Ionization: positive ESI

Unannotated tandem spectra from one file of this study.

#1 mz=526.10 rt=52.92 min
```text
* 502.1056   82
* 503.1049   23
* 526.1000   100
```
